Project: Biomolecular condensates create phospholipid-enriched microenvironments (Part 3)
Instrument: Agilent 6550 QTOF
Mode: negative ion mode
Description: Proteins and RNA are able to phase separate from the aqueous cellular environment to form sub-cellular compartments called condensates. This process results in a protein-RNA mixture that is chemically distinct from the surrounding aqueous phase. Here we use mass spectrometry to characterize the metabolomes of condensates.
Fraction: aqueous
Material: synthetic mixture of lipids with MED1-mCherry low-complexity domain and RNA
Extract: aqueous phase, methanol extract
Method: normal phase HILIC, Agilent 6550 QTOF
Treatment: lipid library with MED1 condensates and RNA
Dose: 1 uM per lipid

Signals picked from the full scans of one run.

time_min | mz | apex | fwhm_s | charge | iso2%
25.90 | 719.024 | 4.8e3 | 8 | - | -
25.90 | 229.082 | 4.4e3 | 18 | - | -
25.90 | 426.983 | 4.0e3 | 11 | - | -
25.90 | 125.061 | 3.5e3 | 10 | - | -
25.90 | 280.199 | 3.5e3 | 15 | - | -
25.92 | 265.180 | 1.8e4 | 166 | - | -
25.92 | 369.192 | 1.7e4 | 105 | 1 | -
25.92 | 418.031 | 1.6e4 | 7 | - | -
25.92 | 167.071 | 1.5e4 | 106 | - | -
25.92 | 655.420 | 1.2e4 | 55 | 1 | -
25.92 | 395.243 | 1.1e4 | 35 | - | -
25.92 | 297.170 | 1.1e4 | 113 | - | -
25.92 | 711.056 | 1.1e4 | 4 | - | -
25.92 | 325.195 | 1.0e4 | 82 | - | -
25.92 | 168.029 | 8.8e3 | 28 | - | -
25.92 | 209.082 | 8.7e3 | 33 | - | -
25.92 | 388.979 | 8.7e3 | 9 | - | -
25.92 | 211.098 | 8.6e3 | 47 | - | -
25.92 | 228.134 | 8.5e3 | 7 | - | -
25.92 | 213.113 | 8.3e3 | 10 | - | -
25.92 | 327.181 | 7.9e3 | 25 | - | -
25.92 | 236.104 | 7.6e3 | 33 | - | -
25.92 | 283.119 | 7.5e3 | 21 | - | -
25.92 | 299.150 | 7.4e3 | 13 | - | -
25.92 | 351.180 | 7.3e3 | 36 | - | -
25.92 | 341.196 | 6.7e3 | 12 | - | -
25.92 | 165.092 | 6.2e3 | 18 | - | -
25.92 | 353.193 | 5.8e3 | 13 | - | -
25.92 | 341.161 | 5.6e3 | 18 | - | -
25.92 | 687.115 | 5.4e3 | 6 | - | -
25.92 | 183.140 | 5.4e3 | 8 | - | -
25.92 | 440.991 | 5.2e3 | 16 | - | -
25.92 | 267.158 | 4.7e3 | 18 | - | -
25.92 | 92.996 | 4.3e3 | 17 | - | -
25.92 | 187.024 | 4.3e3 | 7 | - | -
25.92 | 280.161 | 4.1e3 | 7 | - | -
25.92 | 177.091 | 4.1e3 | 10 | - | -
25.94 | 366.996 | 3.3e4 | 5 | - | -
25.94 | 381.012 | 1.9e4 | 5 | - | -
25.94 | 325.166 | 1.8e4 | 22 | - | -
25.94 | 237.147 | 1.7e4 | 165 | - | -
25.94 | 673.100 | 1.7e4 | 8 | - | -
25.94 | 194.090 | 1.6e4 | 182 | - | -
25.94 | 252.133 | 1.6e4 | 200 | - | -
25.94 | 208.142 | 1.5e4 | 200 | - | -
25.94 | 281.153 | 1.5e4 | 8 | - | -
25.94 | 179.071 | 1.5e4 | 141 | - | -
25.94 | 339.181 | 1.4e4 | 85 | - | -
25.94 | 235.096 | 1.3e4 | 51 | - | -
25.94 | 235.161 | 1.3e4 | 108 | - | -
25.94 | 295.156 | 1.2e4 | 133 | - | -
25.94 | 404.952 | 1.2e4 | 6 | - | -
25.94 | 151.076 | 1.1e4 | 82 | - | -
25.94 | 229.012 | 1.1e4 | 4 | - | -
25.94 | 203.034 | 1.0e4 | 27 | - | -
25.94 | 235.133 | 9.6e3 | 58 | - | -
25.94 | 345.151 | 9.5e3 | 47 | - | -
25.94 | 266.149 | 8.1e3 | 31 | - | -
25.94 | 295.180 | 8.0e3 | 49 | - | -
25.94 | 254.147 | 7.8e3 | 29 | - | -
25.94 | 345.054 | 7.6e3 | 7 | - | -
25.94 | 249.113 | 7.5e3 | 23 | - | -
25.94 | 697.043 | 7.4e3 | 6 | - | -
25.94 | 267.087 | 7.4e3 | 34 | - | -
25.94 | 212.137 | 7.3e3 | 34 | - | -
25.94 | 138.020 | 7.1e3 | 28 | - | -
25.94 | 398.203 | 6.7e3 | 21 | - | -
25.94 | 270.143 | 6.7e3 | 39 | - | -
25.94 | 226.147 | 6.3e3 | 17 | - | -
25.94 | 267.122 | 6.2e3 | 18 | - | -
25.94 | 166.062 | 6.2e3 | 27 | - | -
25.94 | 397.187 | 6.2e3 | 12 | - | -
25.94 | 356.171 | 6.2e3 | 19 | - | -
25.94 | 213.076 | 6.0e3 | 15 | - | -
25.94 | 282.106 | 5.9e3 | 22 | - | -
25.94 | 304.116 | 5.9e3 | 21 | - | -
25.94 | 266.112 | 5.2e3 | 10 | - | -
25.94 | 485.200 | 5.1e3 | 13 | - | -
25.94 | 136.016 | 4.9e3 | 16 | - | -
25.94 | 321.120 | 4.8e3 | 14 | - | -
25.94 | 169.087 | 4.3e3 | 17 | - | -
25.95 | 399.200 | 1.7e4 | 154 | - | -
25.95 | 429.211 | 1.7e4 | 172 | - | -
25.95 | 659.085 | 1.7e4 | 10 | - | -
25.95 | 351.021 | 1.6e4 | 34 | - | -
25.95 | 115.040 | 1.0e4 | 61 | - | -
25.95 | 365.035 | 1.0e4 | 27 | - | -
25.95 | 428.214 | 9.0e3 | 38 | - | -
25.95 | 649.159 | 8.2e3 | 11 | - | -
25.95 | 103.038 | 7.2e3 | 30 | - | -
25.95 | 227.164 | 6.9e3 | 36 | - | -
25.95 | 101.024 | 6.1e3 | 21 | - | -
25.97 | 635.145 | 2.6e4 | 21 | 1 | -
25.97 | 276.994 | 1.3e4 | 26 | - | -
25.97 | 368.215 | 8.6e3 | 52 | - | -
25.97 | 987.173 | 7.1e3 | 13 | - | -
25.97 | 255.194 | 5.2e3 | 18 | - | -
25.97 | 267.233 | 4.8e3 | 12 | - | -
25.99 | 657.126 | 1.8e4 | 18 | - | -
25.99 | 347.167 | 9.2e3 | 48 | - | -
25.99 | 973.157 | 7.3e3 | 11 | - | -
26.00 | 643.111 | 2.4e4 | 35 | 1 | -
26.00 | 935.201 | 1.8e4 | 123 | - | -
26.00 | 145.044 | 1.3e4 | 23 | - | -
26.00 | 383.206 | 1.1e4 | 79 | - | -
26.00 | 55.018 | 8.7e3 | 63 | - | -
26.00 | 201.023 | 7.4e3 | 16 | - | -
26.00 | 949.217 | 6.3e3 | 8 | - | -
26.02 | 288.034 | 1.2e4 | 77 | - | -
26.02 | 259.002 | 8.3e3 | 35 | - | -
26.02 | 201.026 | 8.2e3 | 6 | - | -
26.02 | 376.986 | 8.2e3 | 27 | - | -
26.02 | 183.004 | 6.6e3 | 33 | - | -
26.02 | 367.007 | 6.3e3 | 6 | - | -
26.04 | 185.155 | 1.3e4 | 118 | - | -
26.04 | 332.041 | 1.1e4 | 63 | - | -
26.04 | 157.061 | 7.7e3 | 33 | - | -
26.04 | 172.030 | 6.7e3 | 29 | - | -
26.04 | 259.110 | 6.7e3 | 12 | - | -
26.05 | 957.183 | 1.3e4 | 54 | - | -
26.05 | 289.030 | 9.4e3 | 26 | - | -
26.05 | 971.198 | 8.7e3 | 15 | - | -
26.05 | 348.057 | 7.2e3 | 16 | - | -
26.07 | 309.034 | 1.1e4 | 76 | - | -
26.07 | 208.032 | 8.1e3 | 17 | - | -
26.07 | 333.037 | 7.3e3 | 25 | - | -
26.07 | 408.993 | 5.9e3 | 31 | - | -
26.09 | 358.997 | 8.5e3 | 49 | - | -
26.10 | 407.090 | 5.9e3 | 6 | - | -
26.10 | 253.998 | 5.8e3 | 8 | - | -
26.12 | 339.017 | 8.7e3 | 57 | - | -
26.12 | 230.988 | 7.8e3 | 57 | - | -
26.12 | 225.079 | 6.5e3 | 34 | - | -
26.14 | 350.052 | 1.6e4 | 132 | - | -
26.14 | 231.139 | 9.1e3 | 51 | - | -
26.15 | 343.006 | 7.5e3 | 15 | - | -
26.15 | 251.014 | 7.5e3 | 16 | - | -
26.17 | 303.054 | 1.5e4 | 169 | - | -
26.17 | 351.046 | 1.2e4 | 20 | - | -
26.17 | 249.185 | 1.0e4 | 84 | - | -
26.17 | 287.034 | 8.8e3 | 49 | - | -
26.17 | 430.093 | 5.9e3 | 7 | - | -
26.18 | 147.030 | 9.9e3 | 68 | - | -
26.18 | 285.170 | 6.7e3 | 41 | - | -
26.20 | 936.204 | 6.8e3 | 18 | - | -
26.20 | 547.150 | 6.4e3 | 12 | - | -
26.23 | 187.096 | 8.7e3 | 50 | - | -
26.23 | 222.021 | 8.0e3 | 16 | - | -
26.23 | 650.101 | 6.8e3 | 18 | - | -
26.25 | 180.991 | 1.0e4 | 100 | - | -
26.25 | 179.015 | 8.2e3 | 28 | - | -
26.27 | 349.057 | 1.7e4 | 147 | - | -
26.27 | 206.015 | 1.0e4 | 55 | - | -
26.27 | 249.034 | 8.7e3 | 36 | - | -
26.28 | 87.008 | 8.8e3 | 46 | - | -
26.30 | 280.042 | 7.3e3 | 18 | - | -
26.30 | 173.081 | 7.2e3 | 44 | - | -
26.32 | 376.986 | 7.6e3 | 10 | - | -
26.32 | 367.177 | 7.6e3 | 15 | - | -
26.33 | 192.033 | 2.8e4 | 42 | - | -
26.33 | 113.989 | 9.7e3 | 54 | - | -
26.33 | 387.083 | 8.1e3 | 33 | - | -
26.33 | 255.124 | 7.2e3 | 43 | - | -
26.35 | 633.186 | 1.5e4 | 101 | - | -
26.35 | 341.009 | 1.4e4 | 128 | - | -
26.35 | 132.014 | 1.0e4 | 80 | - | -
26.35 | 205.024 | 8.9e3 | 37 | - | -
26.35 | 463.117 | 8.9e3 | 46 | - | -
26.35 | 100.012 | 8.5e3 | 13 | - | -
26.35 | 254.995 | 7.4e3 | 57 | - | -
26.35 | 34.968 | 7.3e3 | 31 | - | -
26.37 | 103.023 | 1.8e4 | 30 | - | -
26.37 | 129.092 | 1.3e4 | 129 | - | -
26.37 | 207.010 | 1.1e4 | 71 | - | -
26.37 | 259.079 | 8.9e3 | 39 | - | -
26.37 | 406.095 | 7.2e3 | 25 | - | -
26.38 | 259.003 | 8.1e3 | 9 | - | -
26.42 | 335.045 | 1.5e4 | 138 | - | -
26.42 | 154.063 | 9.5e3 | 69 | - | -
26.42 | 197.023 | 9.4e3 | 47 | - | -
26.43 | 421.105 | 9.9e3 | 59 | - | -
26.43 | 259.001 | 7.7e3 | 5 | - | -
26.48 | 641.152 | 2.1e4 | 171 | - | -
26.48 | 276.168 | 1.0e4 | 64 | - | -
26.48 | 187.063 | 9.7e3 | 71 | - | -
26.48 | 165.020 | 8.9e3 | 45 | - | -
26.50 | 192.030 | 2.7e4 | 40 | - | -
26.52 | 351.041 | 1.0e4 | 21 | - | -
26.52 | 406.095 | 7.6e3 | 5 | - | -
26.53 | 193.011 | 1.8e4 | 13 | - | -
26.55 | 294.984 | 1.4e4 | 103 | - | -
26.55 | 650.102 | 8.0e3 | 12 | - | -
26.57 | 187.096 | 8.6e3 | 6 | - | -
26.57 | 161.020 | 8.0e3 | 19 | - | -
26.60 | 212.982 | 1.1e4 | 92 | - | -
26.60 | 955.224 | 9.6e3 | 53 | - | -
26.61 | 289.031 | 9.0e3 | 34 | - | -
26.68 | 351.044 | 1.0e4 | 14 | - | -
26.68 | 248.040 | 9.8e3 | 65 | - | -
26.68 | 465.112 | 9.0e3 | 44 | - | -
